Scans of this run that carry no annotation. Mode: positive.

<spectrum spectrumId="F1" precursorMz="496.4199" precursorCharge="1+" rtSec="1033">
<m_z>184.071 478.429 313.255 103.903 258.092</m_z>
<int>100 14 4 3 2</int>
</spectrum>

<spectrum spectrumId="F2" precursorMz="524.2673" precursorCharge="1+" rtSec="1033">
<m_z>341.318 106.065 258.157 104.072 86.988 88.931 447.295 240.201 182.028 199.086</m_z>
<int>100 93 58 31 27 23 7 5 5 4</int>
</spectrum>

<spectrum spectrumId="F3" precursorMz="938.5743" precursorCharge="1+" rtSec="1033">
<m_z>183.894 428.908 414.427 344.043 186.176 422.447 487.303 598.012 734.167 498.337</m_z>
<int>100 21 21 15 15 15 14 14 14 13</int>
</spectrum>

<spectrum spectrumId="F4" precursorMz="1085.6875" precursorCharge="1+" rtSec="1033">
<m_z>104.137 562.348 503.264 86.094 503.768 538.585 546.326 676.380 185.068</m_z>
<int>100 61 55 13 10 4 2 2 2</int>
</spectrum>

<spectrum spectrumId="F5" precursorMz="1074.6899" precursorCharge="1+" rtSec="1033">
<m_z>104.115 184.006 524.403 487.337 580.251 506.316 492.385 493.296 86.108 488.511</m_z>
<int>100 63 31 15 15 15 15 14 13 12</int>
</spectrum>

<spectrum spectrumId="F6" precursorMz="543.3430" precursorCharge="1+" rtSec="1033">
<m_z>513.844 506.371 86.087 525.321 341.241 484.275 184.055 477.176 102.016 240.060</m_z>
<int>100 92 52 32 29 29 21 21 19 16</int>
</spectrum>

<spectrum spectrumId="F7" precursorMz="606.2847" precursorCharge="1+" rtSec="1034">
<m_z>323.020 322.012 268.005 268.961 262.856 86.110 283.930 238.996 225.125 264.030</m_z>
<int>100 90 72 58 38 34 28 24 23 23</int>
</spectrum>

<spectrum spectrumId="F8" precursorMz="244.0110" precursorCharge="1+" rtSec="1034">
<m_z>83.071 54.921 72.941 159.945 215.874 84.965 157.925 112.050 129.929 226.137</m_z>
<int>100 67 26 22 7 6 6 5 5 5</int>
</spectrum>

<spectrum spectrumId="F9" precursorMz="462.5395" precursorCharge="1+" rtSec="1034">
<m_z>371.211 202.125 123.133 216.094 285.281 358.977 184.153 143.059 250.101 195.104</m_z>
<int>100 82 82 70 59 45 44 34 30 29</int>
</spectrum>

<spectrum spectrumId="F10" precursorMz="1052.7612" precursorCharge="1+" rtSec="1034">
<m_z>104.122 184.098 530.378 531.460 105.113 525.498 529.542 471.091 995.735 472.415</m_z>
<int>100 55 33 22 19 19 19 19 15 14</int>
</spectrum>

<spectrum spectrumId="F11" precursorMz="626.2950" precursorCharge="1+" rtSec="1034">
<m_z>525.314 581.389 283.115 284.230 282.058 240.949 238.961 227.021 314.091 226.067</m_z>
<int>100 79 29 24 17 9 8 8 8 7</int>
</spectrum>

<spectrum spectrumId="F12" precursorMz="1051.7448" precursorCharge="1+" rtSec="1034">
<m_z>104.103 184.060 526.404 525.384 527.447 185.008 105.088 528.445 186.034 524.450</m_z>
<int>100 94 62 46 44 27 26 26 25 25</int>
</spectrum>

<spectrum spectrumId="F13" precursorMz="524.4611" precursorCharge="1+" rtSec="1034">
<m_z>341.357 106.038 258.157 86.990 447.306 125.993 240.139 181.943 311.350 199.093</m_z>
<int>100 85 61 29 23 13 5 4 4 4</int>
</spectrum>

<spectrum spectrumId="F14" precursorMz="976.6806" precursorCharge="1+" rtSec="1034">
<m_z>487.378 546.379 83.033 545.992 489.665 212.947 300.141 876.508 432.210 564.466</m_z>
<int>100 80 9 8 6 5 5 5 4 4</int>
</spectrum>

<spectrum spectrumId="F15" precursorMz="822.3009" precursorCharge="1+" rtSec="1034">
<m_z>95.059 183.952 340.266 781.203 104.089 123.101 490.080 107.101 95.995 489.771</m_z>
<int>100 78 65 60 58 58 54 41 39 38</int>
</spectrum>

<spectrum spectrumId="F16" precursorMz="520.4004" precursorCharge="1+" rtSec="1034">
<m_z>184.062 104.128 185.061 503.396 105.036 86.071 485.362 95.074 384.313 159.039</m_z>
<int>100 67 26 20 15 7 4 3 3 3</int>
</spectrum>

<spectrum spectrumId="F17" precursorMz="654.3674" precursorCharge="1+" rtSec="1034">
<m_z>637.426 581.347 353.180 525.305 530.401 164.936</m_z>
<int>100 61 24 14 5 2</int>
</spectrum>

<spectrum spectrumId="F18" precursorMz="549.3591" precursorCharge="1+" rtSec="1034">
<m_z>490.293 489.294 105.071 86.116 106.112 147.021 184.012 87.091 342.300 148.917</m_z>
<int>100 25 21 8 6 5 4 3 3 3</int>
</spectrum>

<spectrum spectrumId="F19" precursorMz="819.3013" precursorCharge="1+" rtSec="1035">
<m_z>280.218 324.187 306.203 295.175 297.284 296.284 294.118 184.183 281.207 323.241</m_z>
<int>100 54 41 38 22 21 20 17 15 15</int>
</spectrum>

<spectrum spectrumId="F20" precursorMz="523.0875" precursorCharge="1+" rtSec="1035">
<m_z>506.506 105.892 258.241 104.045 447.416 86.996 125.874 240.215 199.179</m_z>
<int>100 53 48 23 21 17 10 3 2</int>
</spectrum>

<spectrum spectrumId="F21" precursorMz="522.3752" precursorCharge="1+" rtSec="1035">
<m_z>184.050 104.084 185.089 505.389 463.323 105.114 86.083 340.190</m_z>
<int>100 69 26 22 20 16 7 2</int>
</spectrum>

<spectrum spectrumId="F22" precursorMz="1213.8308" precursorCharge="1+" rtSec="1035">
<m_z>184.056 690.544 691.475 524.480 185.109 525.291 86.121 487.494 547.521 546.485</m_z>
<int>100 13 11 10 9 8 7 4 3 2</int>
</spectrum>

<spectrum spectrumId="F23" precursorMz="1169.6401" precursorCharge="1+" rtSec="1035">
<m_z>487.381 104.075 546.322 86.080 147.025 341.368 488.124 443.163 646.532</m_z>
<int>100 59 41 5 4 4 4 2 2</int>
</spectrum>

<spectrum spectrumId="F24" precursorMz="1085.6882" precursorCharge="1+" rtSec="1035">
<m_z>104.089 503.173 563.443 562.492 562.039 1040.301 504.336 87.070 503.550 548.353</m_z>
<int>100 70 52 44 25 19 15 14 14 13</int>
</spectrum>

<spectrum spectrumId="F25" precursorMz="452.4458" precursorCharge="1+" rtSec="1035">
<m_z>89.074 133.119 239.146 71.065 435.423 177.088 56.961 85.035 151.166 86.097</m_z>
<int>100 74 45 25 18 16 14 14 8 7</int>
</spectrum>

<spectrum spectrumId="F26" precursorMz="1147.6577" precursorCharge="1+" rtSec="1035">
<m_z>104.073 184.042 524.350 525.321 479.244 186.161 104.966 506.449 185.171 487.085</m_z>
<int>100 82 65 49 32 24 24 20 18 16</int>
</spectrum>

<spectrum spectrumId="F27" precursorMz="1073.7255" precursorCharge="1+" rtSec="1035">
<m_z>184.099 104.080 550.408 524.445 506.477 532.372 86.091 488.403 105.121 546.427</m_z>
<int>100 92 67 52 18 15 11 10 5 4</int>
</spectrum>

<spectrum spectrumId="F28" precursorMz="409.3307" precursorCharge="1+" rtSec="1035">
<m_z>354.331 229.091 88.983 83.029 392.333 81.057 195.090 57.006 96.986 109.121</m_z>
<int>100 56 55 55 46 44 42 42 39 37</int>
</spectrum>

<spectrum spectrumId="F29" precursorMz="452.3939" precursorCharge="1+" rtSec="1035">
<m_z>133.049 239.114 71.079 435.403 177.006 85.113 151.028 280.282 86.098 97.100</m_z>
<int>100 67 34 31 26 21 14 13 11 9</int>
</spectrum>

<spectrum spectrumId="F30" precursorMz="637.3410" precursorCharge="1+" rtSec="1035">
<m_z>581.286 525.216 353.166 184.010 469.172 184.967 393.035 164.974 337.048 297.115</m_z>
<int>100 37 36 29 7 7 6 6 5 4</int>
</spectrum>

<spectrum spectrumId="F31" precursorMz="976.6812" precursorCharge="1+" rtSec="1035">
<m_z>488.308 487.345 104.135 546.413 465.223 547.238 547.555 146.951 577.004 686.264</m_z>
<int>100 92 83 82 66 56 35 13 6 5</int>
</spectrum>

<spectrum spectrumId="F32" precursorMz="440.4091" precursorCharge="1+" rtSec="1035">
<m_z>340.347 283.272 300.301 384.269 102.087 62.039 95.086 405.214 69.042 184.132</m_z>
<int>100 23 17 8 6 6 5 5 3 3</int>
</spectrum>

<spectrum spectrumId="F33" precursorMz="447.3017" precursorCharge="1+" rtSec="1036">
<m_z>148.997 391.247 162.962 125.018 373.209 361.030 56.975 429.309 71.053 181.007</m_z>
<int>100 82 64 40 39 36 36 36 26 24</int>
</spectrum>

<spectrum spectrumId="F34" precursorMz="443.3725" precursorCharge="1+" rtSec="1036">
<m_z>203.127 239.127 221.059 68.963 185.097 139.095 111.052 177.052 299.040 149.004</m_z>
<int>100 66 46 43 30 24 23 23 22 19</int>
</spectrum>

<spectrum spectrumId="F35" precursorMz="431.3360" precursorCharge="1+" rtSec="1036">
<m_z>339.392 74.951 56.970 265.211 131.027 95.095 135.100 83.070 121.085 431.336</m_z>
<int>100 29 26 19 18 18 17 17 16 14</int>
</spectrum>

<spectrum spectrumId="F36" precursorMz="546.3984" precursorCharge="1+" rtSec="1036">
<m_z>487.097 147.136 443.494 103.864</m_z>
<int>100 33 6 3</int>
</spectrum>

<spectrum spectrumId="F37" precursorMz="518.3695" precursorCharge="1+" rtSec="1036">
<m_z>184.078 104.134 502.419 383.301 159.020 86.086 160.053 461.266 382.327 337.236</m_z>
<int>100 62 16 8 8 6 4 3 3 3</int>
</spectrum>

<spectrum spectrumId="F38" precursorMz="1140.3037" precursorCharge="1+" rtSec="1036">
<m_z>676.026 649.076 617.018 506.277 589.858 648.020 675.031 103.967 465.194 800.317</m_z>
<int>100 75 72 59 41 38 27 24 21 21</int>
</spectrum>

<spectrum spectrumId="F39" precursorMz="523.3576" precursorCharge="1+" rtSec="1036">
<m_z>183.981 104.087 463.311 184.983 505.400 105.141 273.198 365.252 86.087 403.321</m_z>
<int>100 70 30 24 21 16 5 5 5 4</int>
</spectrum>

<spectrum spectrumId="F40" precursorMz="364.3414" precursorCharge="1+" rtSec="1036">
<m_z>151.030 89.010 56.962 149.036 133.072 81.095 149.969 88.046 308.192 107.006</m_z>
<int>100 77 17 14 11 9 9 8 6 6</int>
</spectrum>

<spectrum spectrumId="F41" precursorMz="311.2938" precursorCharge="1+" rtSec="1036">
<m_z>239.110 221.049 225.036 56.920 69.037 95.108 83.097 255.102 71.027 91.062</m_z>
<int>100 86 44 31 24 19 19 19 18 18</int>
</spectrum>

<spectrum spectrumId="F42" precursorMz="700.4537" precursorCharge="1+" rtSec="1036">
<m_z>184.015 518.362 185.026 642.458 221.109 149.069 86.103 683.416 225.096 239.215</m_z>
<int>100 23 18 17 8 7 6 6 6 6</int>
</spectrum>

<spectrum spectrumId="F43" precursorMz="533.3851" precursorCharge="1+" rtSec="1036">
<m_z>173.077 382.231 396.323 221.050 239.012 174.049 225.067 515.415 278.243 381.334</m_z>
<int>100 62 55 30 28 28 25 20 20 14</int>
</spectrum>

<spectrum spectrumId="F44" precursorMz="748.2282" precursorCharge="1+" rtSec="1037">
<m_z>224.271 270.169 226.240 234.241 154.161 140.113 252.212 126.130 168.161 112.079</m_z>
<int>100 69 46 18 17 15 15 13 11 10</int>
</spectrum>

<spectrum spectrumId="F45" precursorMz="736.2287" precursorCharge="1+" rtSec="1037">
<m_z>553.431 677.428 490.049 184.082 69.046 86.059 210.253 126.093 154.034 97.062</m_z>
<int>100 35 15 12 10 7 7 5 4 4</int>
</spectrum>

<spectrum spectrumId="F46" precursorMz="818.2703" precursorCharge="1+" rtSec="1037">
<m_z>294.235 296.292 322.244 278.206 304.245 95.080 286.221 184.035 109.080 261.202</m_z>
<int>100 94 88 23 14 12 9 8 7 7</int>
</spectrum>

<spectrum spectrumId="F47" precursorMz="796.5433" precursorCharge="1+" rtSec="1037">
<m_z>487.390 546.399 104.039 465.257 184.069 86.092 613.493 146.988 519.450 486.905</m_z>
<int>100 90 79 66 60 8 8 5 5 5</int>
</spectrum>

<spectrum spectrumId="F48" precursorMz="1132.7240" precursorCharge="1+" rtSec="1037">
<m_z>546.335 487.185 104.019 487.550 676.108 833.427 546.722 183.142 546.033 122.004</m_z>
<int>100 90 66 16 9 8 8 7 7 7</int>
</spectrum>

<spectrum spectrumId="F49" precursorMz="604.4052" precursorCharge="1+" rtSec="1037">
<m_z>441.339 487.332 546.375 185.117 313.296 104.103 331.218 203.038 111.078 129.106</m_z>
<int>100 30 26 26 23 17 12 8 5 4</int>
</spectrum>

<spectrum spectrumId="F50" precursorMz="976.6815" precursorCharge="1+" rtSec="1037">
<m_z>465.198 104.071 487.284 183.984 295.057 369.261 546.377 277.093 296.140 826.426</m_z>
<int>100 81 74 30 29 26 24 20 19 19</int>
</spectrum>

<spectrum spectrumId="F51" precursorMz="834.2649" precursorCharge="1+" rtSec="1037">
<m_z>238.240 250.108 224.178 355.032 264.217 184.046 81.003 72.980 355.955 301.129</m_z>
<int>100 82 76 71 66 64 57 52 46 44</int>
</spectrum>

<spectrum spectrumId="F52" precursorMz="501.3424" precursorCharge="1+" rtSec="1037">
<m_z>159.110 381.330 74.040 483.293 265.240 221.117 445.198 117.155 121.124 56.911</m_z>
<int>100 72 20 11 10 6 6 5 5 4</int>
</spectrum>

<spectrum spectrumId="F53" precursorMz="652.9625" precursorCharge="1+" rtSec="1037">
<m_z>553.051 468.912 510.810 525.887 426.918 529.392 384.719 584.912 400.904 483.816</m_z>
<int>100 55 53 52 45 35 28 22 21 20</int>
</spectrum>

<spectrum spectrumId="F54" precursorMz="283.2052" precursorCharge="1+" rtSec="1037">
<m_z>142.015 88.076 54.972 57.027 69.081 83.099 97.096 121.068 95.091 71.089</m_z>
<int>100 36 12 6 5 4 4 3 3 3</int>
</spectrum>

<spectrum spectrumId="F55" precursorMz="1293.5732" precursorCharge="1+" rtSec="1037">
<m_z>487.347 104.113 546.492 465.317 323.140 488.206 978.362 924.073 555.399 723.926</m_z>
<int>100 70 66 37 17 16 15 13 13 11</int>
</spectrum>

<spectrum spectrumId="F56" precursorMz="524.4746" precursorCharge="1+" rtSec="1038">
<m_z>104.939 506.497 341.410 258.184 447.440 88.051</m_z>
<int>100 70 25 17 9 7</int>
</spectrum>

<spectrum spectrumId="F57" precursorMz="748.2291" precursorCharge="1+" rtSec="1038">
<m_z>225.193 224.223 271.194 270.225 227.238 226.205 235.168 253.208 154.097 140.020</m_z>
<int>100 81 71 56 44 38 21 20 19 19</int>
</spectrum>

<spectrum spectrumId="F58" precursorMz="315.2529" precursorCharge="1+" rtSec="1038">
<m_z>203.054 139.063 121.118 56.954 159.128 80.998 148.961 185.152 226.006 91.099</m_z>
<int>100 99 48 43 42 42 39 34 30 30</int>
</spectrum>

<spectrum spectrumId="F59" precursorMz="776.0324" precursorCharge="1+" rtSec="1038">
<m_z>510.772 511.124 254.218 384.828 426.814 606.106 578.925 468.927 542.941 441.795</m_z>
<int>100 79 71 68 60 59 59 57 53 49</int>
</spectrum>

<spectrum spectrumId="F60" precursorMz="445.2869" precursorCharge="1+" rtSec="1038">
<m_z>389.258 203.098 358.959 204.176 185.095 90.980 186.098 71.055 72.941 139.122</m_z>
<int>100 93 66 50 24 20 16 15 15 14</int>
</spectrum>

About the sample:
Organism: Homo sapiens
Instrument: Orbitrap Eclipse
Preparation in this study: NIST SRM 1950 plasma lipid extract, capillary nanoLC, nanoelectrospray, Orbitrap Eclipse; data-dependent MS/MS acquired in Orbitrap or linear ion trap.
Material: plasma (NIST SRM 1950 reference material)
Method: MS/MS in quadrupole linear ion trap
Title: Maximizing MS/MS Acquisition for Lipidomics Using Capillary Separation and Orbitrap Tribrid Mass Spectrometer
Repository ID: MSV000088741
